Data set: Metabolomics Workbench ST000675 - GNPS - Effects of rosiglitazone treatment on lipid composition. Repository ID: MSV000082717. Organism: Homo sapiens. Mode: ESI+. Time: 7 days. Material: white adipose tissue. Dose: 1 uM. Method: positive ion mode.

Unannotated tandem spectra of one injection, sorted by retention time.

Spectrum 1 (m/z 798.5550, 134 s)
309.279=0.265 781.530=1.000 798.558=0.731

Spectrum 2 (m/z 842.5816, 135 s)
309.279=0.365 825.523=0.070 825.557=0.475 842.570=1.000

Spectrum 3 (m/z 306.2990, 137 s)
71.087=0.065 88.115=0.144 89.062=0.327 107.071=0.870 113.062=0.091 219.167=0.166
219.177=0.354 222.104=0.180 223.147=0.079 257.137=0.186 271.177=0.087 289.242=0.104
289.272=1.000 306.296=0.411

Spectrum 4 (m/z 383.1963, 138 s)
57.071=0.020 83.052=0.045 119.086=0.070 130.933=0.061 147.114=0.059 172.980=0.105
174.928=0.021 216.989=0.031 234.977=0.022 283.141=0.026 322.988=0.038 323.172=0.075
342.188=0.039 383.200=1.000

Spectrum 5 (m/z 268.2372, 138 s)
84.084=0.245 108.084=0.289 126.092=0.182 143.155=0.553 149.024=0.101 152.109=0.280
167.151=0.293 177.054=0.137 184.100=0.112 185.173=0.448 209.167=0.238 251.168=0.147
251.194=0.278 268.237=1.000

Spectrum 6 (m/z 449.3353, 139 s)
59.065=1.000 345.248=0.106

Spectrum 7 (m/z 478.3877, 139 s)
59.063=0.049 88.114=1.000 355.069=0.089 371.106=0.051 418.192=0.172 478.388=0.593

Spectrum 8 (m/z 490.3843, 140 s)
83.088=0.033 88.110=0.057 100.114=0.203 309.285=0.080 389.139=0.018 427.324=0.056
430.188=0.019 455.336=0.304 455.356=0.039 490.382=1.000

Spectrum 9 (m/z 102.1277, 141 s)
58.068=0.055 60.048=0.971 60.084=0.147 102.129=1.000

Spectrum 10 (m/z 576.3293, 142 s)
111.039=0.047 119.087=0.145 133.065=0.064 203.066=0.032 235.140=0.069 307.114=0.039
397.190=0.067 397.204=0.167 411.172=0.045 531.262=0.366 531.284=0.228 576.325=1.000

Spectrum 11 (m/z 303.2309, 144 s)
59.067=0.050 303.230=1.000

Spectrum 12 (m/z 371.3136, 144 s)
59.061=0.816 101.061=0.186 111.049=0.195 241.175=0.573 311.256=0.326 326.313=1.000

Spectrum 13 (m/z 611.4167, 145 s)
611.182=0.289 611.268=0.264 611.331=0.355 611.360=0.026 611.411=1.000 611.466=0.119

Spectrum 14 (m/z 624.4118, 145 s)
59.062=0.084 59.067=0.048 589.416=0.189 624.412=1.000

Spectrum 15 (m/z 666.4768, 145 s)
239.143=0.055 309.279=0.401 325.205=0.096 581.254=0.171 606.476=0.248 621.309=0.752
631.405=0.134 631.443=0.884 649.297=0.784 649.337=0.316 649.440=0.181 666.479=1.000

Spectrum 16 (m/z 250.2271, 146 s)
100.114=0.086 124.084=0.680 124.095=0.144 149.073=0.158 166.125=0.083 166.131=0.270
166.138=0.544 208.177=0.454 208.183=0.062 250.230=1.000

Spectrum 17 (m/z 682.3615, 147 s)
525.181=0.025 581.244=0.118 637.303=0.194 682.362=1.000

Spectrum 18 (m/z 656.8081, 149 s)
526.184=0.045 527.189=0.075 581.238=0.080 582.243=0.069 583.246=0.391 637.304=0.195
638.311=0.047 639.309=1.000 656.812=0.054

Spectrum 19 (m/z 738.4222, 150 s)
101.110=0.013 102.092=0.028 102.128=0.173 393.085=0.014 525.186=0.026 581.243=0.103
637.306=0.234 659.299=0.011 738.422=1.000

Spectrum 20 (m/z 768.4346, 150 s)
115.088=0.034 132.139=0.790 238.149=0.096 659.283=0.080 768.429=1.000

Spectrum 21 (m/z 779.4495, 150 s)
143.117=0.087 143.155=1.000 659.277=0.093 659.296=0.093 659.325=0.062 719.287=0.335
735.315=0.044 737.293=0.066 738.228=0.044 738.241=0.066 779.444=0.267

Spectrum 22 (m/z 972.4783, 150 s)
581.242=0.157 637.303=1.000 654.330=0.253 972.476=0.244

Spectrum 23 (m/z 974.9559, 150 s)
581.247=0.207 637.305=0.970 638.310=0.153 639.301=0.115 640.310=0.076 654.326=0.161
659.285=1.000 966.440=0.063 974.957=0.865

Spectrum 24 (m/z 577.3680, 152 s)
119.086=0.308 120.088=0.061 133.063=0.047 263.129=0.043 264.136=0.081 398.201=0.064
412.192=0.046 531.273=0.120 532.276=1.000

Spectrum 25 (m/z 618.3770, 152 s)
87.091=0.007 88.113=0.173 119.087=0.033 618.383=1.000

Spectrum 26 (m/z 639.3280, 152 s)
337.025=0.041 338.024=0.056 339.025=0.068 393.092=0.057 394.085=0.041 526.185=0.127
527.186=0.268 582.249=0.221 583.247=1.000 622.300=0.044

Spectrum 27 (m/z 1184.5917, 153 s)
397.203=0.046 531.273=1.000 548.299=0.127 637.308=0.052 1184.593=0.544

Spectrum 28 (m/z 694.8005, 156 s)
413.265=0.047 579.534=1.000 581.245=0.051 637.307=0.088 656.278=0.042 677.505=0.051
694.800=0.096

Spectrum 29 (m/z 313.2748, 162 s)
91.056=0.449 149.025=1.000 205.086=0.191 313.271=0.105

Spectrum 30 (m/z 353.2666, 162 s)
127.086=0.021 202.919=0.185 353.262=1.000

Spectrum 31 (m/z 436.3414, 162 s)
71.091=0.043 149.022=0.662 167.029=0.144 181.058=0.046 261.146=0.111 279.158=0.086
353.234=0.097 363.177=0.115 391.283=1.000 401.345=0.155 419.262=0.528 436.337=0.615

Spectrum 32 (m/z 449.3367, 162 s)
59.064=0.395 343.006=0.300 343.038=0.029 344.964=0.115 449.332=1.000

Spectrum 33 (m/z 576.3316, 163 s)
119.085=0.311 133.065=0.073 263.127=0.111 307.118=0.045 397.201=0.121 411.180=0.063
531.272=1.000 576.333=0.497

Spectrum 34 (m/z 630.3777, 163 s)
100.113=0.160 119.087=0.093 133.068=0.031 237.159=0.023 263.121=0.055 307.120=0.056
397.193=0.045 411.179=0.046 531.273=0.572 630.376=1.000

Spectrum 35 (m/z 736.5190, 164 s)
83.087=0.073 100.112=0.199 309.276=0.855 736.517=1.000

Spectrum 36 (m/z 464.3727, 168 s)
74.098=0.324 88.115=0.118 207.030=0.144 207.040=0.108 337.197=0.138 341.016=0.428
343.010=0.139 419.184=0.462 429.085=0.572 431.083=0.130 431.102=0.156 447.108=0.345
447.184=0.265 464.377=1.000

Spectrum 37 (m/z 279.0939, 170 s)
77.041=0.061 98.977=0.990 149.023=0.522 158.997=0.766 159.031=0.522 173.055=0.053
201.047=1.000 205.090=0.048 219.018=0.128 219.051=0.214 219.087=0.118

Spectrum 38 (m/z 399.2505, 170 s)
83.087=0.039 102.090=0.044 128.953=0.049 199.074=0.173 235.030=0.050 256.965=0.139
299.164=0.726 338.973=0.252 339.062=0.040 382.254=0.084 399.246=1.000

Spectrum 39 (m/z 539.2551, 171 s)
159.079=0.391 175.019=0.063 231.080=0.129 281.056=0.051 477.056=0.089 483.186=0.179
495.309=0.023 539.259=1.000

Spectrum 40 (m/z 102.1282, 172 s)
58.069=0.069 60.048=0.796 60.084=0.120 74.099=0.071 102.130=1.000

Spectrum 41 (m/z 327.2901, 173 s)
77.040=0.344 98.983=1.000 152.062=0.529 153.071=0.214 155.084=0.166 168.051=0.103
174.991=0.563 215.028=0.345 226.072=0.080 228.088=0.080 233.033=0.244 250.997=0.533
251.044=0.226 267.155=0.326

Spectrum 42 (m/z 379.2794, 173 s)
214.956=0.210 236.141=0.093 250.088=0.024 257.000=0.048 275.003=0.175 318.995=0.108
379.283=1.000

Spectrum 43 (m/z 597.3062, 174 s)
59.068=0.141 455.121=1.000 455.139=0.391 537.314=0.708 597.315=0.896

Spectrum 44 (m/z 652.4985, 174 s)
133.083=0.061 309.278=1.000 353.195=0.100 570.233=0.042 635.335=0.475 635.372=0.045
635.465=0.371 635.486=0.089 652.494=0.421

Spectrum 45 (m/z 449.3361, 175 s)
59.064=0.203 282.934=0.020 366.210=0.090 387.058=0.092 449.332=1.000

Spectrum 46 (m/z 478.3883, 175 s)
88.113=0.625 478.388=1.000

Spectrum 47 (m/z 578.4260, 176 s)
119.085=0.147 120.088=0.131 133.063=0.066 135.076=0.051 243.110=0.064 264.130=0.107
283.252=0.086 398.340=0.069 399.195=0.143 416.364=0.050 532.270=0.223 533.281=1.000
561.396=0.599 578.429=0.458

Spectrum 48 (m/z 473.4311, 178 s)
59.064=0.143 88.114=0.577 413.252=0.334 415.271=0.089 473.427=1.000

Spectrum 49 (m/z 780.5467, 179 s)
89.063=0.016 177.112=0.022 309.271=0.074 309.285=0.152 763.474=0.051 763.522=0.382
780.541=1.000

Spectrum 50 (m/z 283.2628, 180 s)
69.072=0.104 81.068=0.084 102.967=0.063 114.962=0.654 171.025=0.307 182.091=0.127
200.089=0.044 223.103=0.280 223.151=0.093 227.093=0.047 238.157=0.193 247.249=0.197
265.250=0.153 283.260=1.000

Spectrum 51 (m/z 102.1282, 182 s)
58.068=0.055 60.048=0.718 60.084=0.123 74.098=0.057 102.129=1.000

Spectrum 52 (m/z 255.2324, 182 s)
69.072=0.706 79.053=0.151 84.083=0.468 153.070=0.631 171.079=1.000 194.915=0.949

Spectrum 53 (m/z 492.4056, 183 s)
102.129=0.102 251.048=0.197 307.108=0.371 363.172=0.897 369.002=0.102 383.032=0.135
411.089=0.209 419.232=0.460 419.252=0.106 457.166=0.085 475.166=0.098 475.202=0.277
475.296=1.000 492.399=0.255

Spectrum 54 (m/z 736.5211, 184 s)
133.081=0.024 309.281=0.156 327.202=0.039 719.491=0.580 736.518=1.000

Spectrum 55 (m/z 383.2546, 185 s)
323.223=1.000 324.226=0.052 341.235=0.113 383.256=0.940

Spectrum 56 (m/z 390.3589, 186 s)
313.274=0.047 329.242=0.242 330.237=0.339 330.252=0.291 349.048=0.100 349.064=0.100
355.277=0.201 355.289=0.570 373.298=0.103 390.362=1.000

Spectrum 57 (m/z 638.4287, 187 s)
59.063=0.208 582.243=0.206 593.356=0.026 621.298=0.213 638.429=1.000

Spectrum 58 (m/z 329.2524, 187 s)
98.987=1.000 174.991=0.281 176.993=0.200 186.102=0.088 250.995=0.409 252.999=0.758

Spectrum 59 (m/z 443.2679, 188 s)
309.210=0.241 323.223=1.000 341.228=0.051 383.241=0.040 383.257=0.107 443.265=0.317

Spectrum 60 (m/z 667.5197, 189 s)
309.207=0.236 323.227=0.244 323.245=0.037 383.239=0.077 607.493=0.259 667.514=1.000

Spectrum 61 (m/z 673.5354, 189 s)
329.244=1.000 367.284=0.119 389.269=0.074 613.501=0.111 673.531=0.553

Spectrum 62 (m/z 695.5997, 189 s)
350.303=0.045 351.308=1.000 580.534=0.170 695.604=0.247

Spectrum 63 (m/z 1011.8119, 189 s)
309.210=0.097 323.224=0.049 383.242=0.040 667.519=1.000 727.533=0.056 951.685=0.117
951.714=0.042 951.727=0.106 951.779=0.042 1011.811=0.498

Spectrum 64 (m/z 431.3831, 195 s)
129.004=0.102 151.050=0.073 159.023=0.151 161.036=1.000 179.046=0.160 311.170=0.158
431.378=0.807

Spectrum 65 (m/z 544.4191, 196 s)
199.100=0.045 309.280=0.656 310.280=1.000 499.364=0.604

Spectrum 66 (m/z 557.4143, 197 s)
59.063=1.000 59.068=0.218 393.288=0.844 540.440=0.660

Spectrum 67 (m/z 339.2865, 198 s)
84.084=0.033 98.976=0.265 158.990=0.134 159.002=0.179 219.015=0.210 252.169=0.169
256.964=0.171 279.037=0.089 279.074=0.297 339.284=1.000

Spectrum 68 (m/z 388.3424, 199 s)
129.050=0.503 133.086=0.143 174.128=0.041 177.111=0.289 309.268=0.463 309.282=1.000
328.099=0.224 371.232=0.865 371.319=0.976

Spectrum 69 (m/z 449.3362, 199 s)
59.063=0.592 343.010=0.231 393.060=0.278 449.336=1.000

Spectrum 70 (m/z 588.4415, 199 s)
111.046=0.197 157.099=0.176 309.274=0.164 313.233=0.041 543.388=1.000 570.352=0.167

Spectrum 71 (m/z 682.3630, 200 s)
525.220=0.029 637.356=0.119 682.368=1.000

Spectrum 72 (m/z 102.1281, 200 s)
58.068=0.071 60.048=0.580 60.086=0.131 74.098=0.055 102.130=1.000

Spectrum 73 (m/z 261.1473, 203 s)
98.970=0.152 98.978=1.000 99.980=0.305 139.998=1.000 141.006=0.452 141.037=0.163
158.992=0.711 159.029=0.173 159.039=0.096 160.006=0.173 160.027=0.058 160.040=0.058
180.977=0.061 203.069=0.130

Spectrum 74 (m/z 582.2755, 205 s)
205.046=0.043 453.125=0.064 509.188=0.289 565.246=1.000 582.269=0.528

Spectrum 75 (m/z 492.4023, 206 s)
102.128=0.747 251.046=0.263 307.111=0.378 363.172=0.927 369.009=0.129 383.030=0.046
383.064=0.046 397.077=0.047 411.097=0.108 419.230=0.656 457.176=0.068 474.313=0.060
475.190=0.060 475.297=1.000

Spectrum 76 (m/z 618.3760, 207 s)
88.112=0.164 283.261=0.015 350.141=0.023 441.321=0.019 498.171=0.020 618.383=1.000

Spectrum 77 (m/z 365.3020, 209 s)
69.071=0.006 84.087=0.057 180.074=0.021 200.991=0.077 217.021=0.019 221.131=0.023
222.124=0.046 241.033=0.048 264.137=0.025 282.189=0.078 347.013=0.043 347.290=0.058
365.300=1.000

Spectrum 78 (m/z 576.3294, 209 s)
119.087=0.125 133.067=0.076 263.125=0.061 397.202=0.060 531.277=1.000 576.321=0.484

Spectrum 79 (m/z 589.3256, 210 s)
59.064=0.190 175.034=0.042 176.042=0.032 218.079=0.228 219.086=0.176 322.142=0.171
323.142=0.128 327.964=0.043 589.326=1.000

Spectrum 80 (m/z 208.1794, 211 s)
91.059=0.031 107.049=0.133 124.089=0.359 144.078=0.077 149.057=0.413 166.137=0.353
167.066=0.042 173.086=0.148 190.127=0.044 191.070=0.045 191.093=0.067 191.129=0.045
191.148=0.045 208.183=1.000

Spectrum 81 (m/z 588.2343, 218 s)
135.064=0.152 218.076=0.256 322.141=0.376 326.966=0.290 388.989=0.155 415.021=0.220
415.044=0.140 477.038=0.207 477.059=0.179 493.086=0.145 525.998=0.060 553.111=0.062
553.125=0.146 588.227=1.000

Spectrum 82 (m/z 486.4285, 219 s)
59.062=0.116 88.111=0.513 88.121=0.095 486.427=1.000

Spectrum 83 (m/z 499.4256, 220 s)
59.062=0.777 373.974=0.997 439.282=1.000

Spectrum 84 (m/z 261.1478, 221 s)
98.977=1.000 99.977=0.112 141.011=0.499 159.038=0.071 159.996=0.284 200.064=0.317
201.020=0.159

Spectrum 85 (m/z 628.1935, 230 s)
207.032=0.084 223.063=0.251 266.998=0.230 281.051=0.239 297.082=0.070 341.017=0.201
355.069=0.957 371.100=1.000 429.088=0.153 445.120=0.259 593.154=0.082 611.163=0.074
628.192=0.756

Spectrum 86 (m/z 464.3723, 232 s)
74.098=0.855 127.146=0.059 147.067=0.063 149.022=0.095 165.089=0.100 223.066=0.155
341.028=0.336 343.005=0.193 429.074=0.377 431.081=0.090 447.094=0.220 464.374=1.000

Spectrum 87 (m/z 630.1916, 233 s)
223.065=0.448 241.072=0.119 268.995=0.272 282.064=0.161 355.070=0.667 356.068=0.180
357.069=1.000 371.102=0.498 372.101=0.357 373.101=0.887 431.074=0.159 445.119=0.161
447.130=0.162 595.168=0.280

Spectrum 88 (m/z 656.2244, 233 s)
355.074=0.147 639.321=0.049 656.221=1.000

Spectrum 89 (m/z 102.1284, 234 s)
58.068=0.057 60.048=0.626 60.083=0.139 74.100=0.055 102.129=1.000

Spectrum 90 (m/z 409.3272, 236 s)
149.023=0.943 150.027=0.367 167.033=0.115 280.168=0.071 392.291=1.000 409.329=0.969

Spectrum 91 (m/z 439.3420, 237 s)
197.125=0.083 256.969=0.094 379.175=0.115 439.341=1.000
